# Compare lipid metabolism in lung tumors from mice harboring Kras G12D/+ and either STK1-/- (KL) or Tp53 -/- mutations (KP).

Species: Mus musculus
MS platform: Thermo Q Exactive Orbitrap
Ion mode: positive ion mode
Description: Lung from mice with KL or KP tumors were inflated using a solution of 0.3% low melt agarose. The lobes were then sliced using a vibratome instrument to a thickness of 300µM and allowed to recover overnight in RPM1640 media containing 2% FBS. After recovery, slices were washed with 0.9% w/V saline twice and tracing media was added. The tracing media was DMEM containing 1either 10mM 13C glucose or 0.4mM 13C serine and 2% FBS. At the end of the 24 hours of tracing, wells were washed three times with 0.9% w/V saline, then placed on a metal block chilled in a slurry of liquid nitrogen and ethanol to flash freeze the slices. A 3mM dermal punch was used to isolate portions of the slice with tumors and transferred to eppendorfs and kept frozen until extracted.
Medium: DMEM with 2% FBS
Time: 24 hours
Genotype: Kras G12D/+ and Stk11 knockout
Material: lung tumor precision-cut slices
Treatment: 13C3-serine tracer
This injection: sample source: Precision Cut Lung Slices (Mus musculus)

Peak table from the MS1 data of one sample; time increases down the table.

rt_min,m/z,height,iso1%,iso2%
11.42,951.820,8.1e5,-,-
11.42,767.599,7.4e5,-,-
11.42,994.785,7.4e5,61,-
11.42,932.864,5.9e5,-,-
11.43,808.569,4.5e6,33,-
11.43,946.785,3.9e6,64,22
11.43,1534.084,3.6e6,79,-
11.43,860.806,3.0e6,57,19
11.43,825.563,2.3e6,54,-
11.43,516.426,1.3e6,42,-
11.43,714.543,7.4e5,-,-
11.43,696.496,6.6e5,-,-
11.43,879.593,6.6e5,-,-
11.43,679.566,6.3e5,-,-
11.43,787.522,6.1e5,-,-
11.43,829.678,6.1e5,-,-
11.44,1448.068,4.1e6,75,36
11.44,846.754,1.6e6,65,-
11.44,607.493,1.2e6,56,-
11.44,777.563,1.2e6,-,-
11.44,1255.788,9.3e5,87,-
11.44,850.559,7.7e5,-,-
11.44,790.575,7.2e5,-,-
11.44,1523.088,7.1e5,-,-
11.45,870.754,5.5e6,57,19
11.45,1510.084,3.5e6,98,-
11.45,740.518,2.7e6,-,-
11.45,906.790,1.9e6,70,-
11.45,714.617,1.9e6,67,-
11.45,564.429,1.5e6,41,-
11.45,655.556,1.4e6,-,-
11.45,952.832,1.3e6,-,-
11.45,766.594,1.3e6,-,-
11.45,979.851,8.2e5,-,-
11.46,563.539,7.6e5,-,-
11.47,824.579,2.9e6,54,-
11.47,646.582,2.6e6,54,-
11.47,835.622,2.4e6,49,-
11.47,781.574,2.3e6,-,-
11.47,691.574,1.5e6,-,-
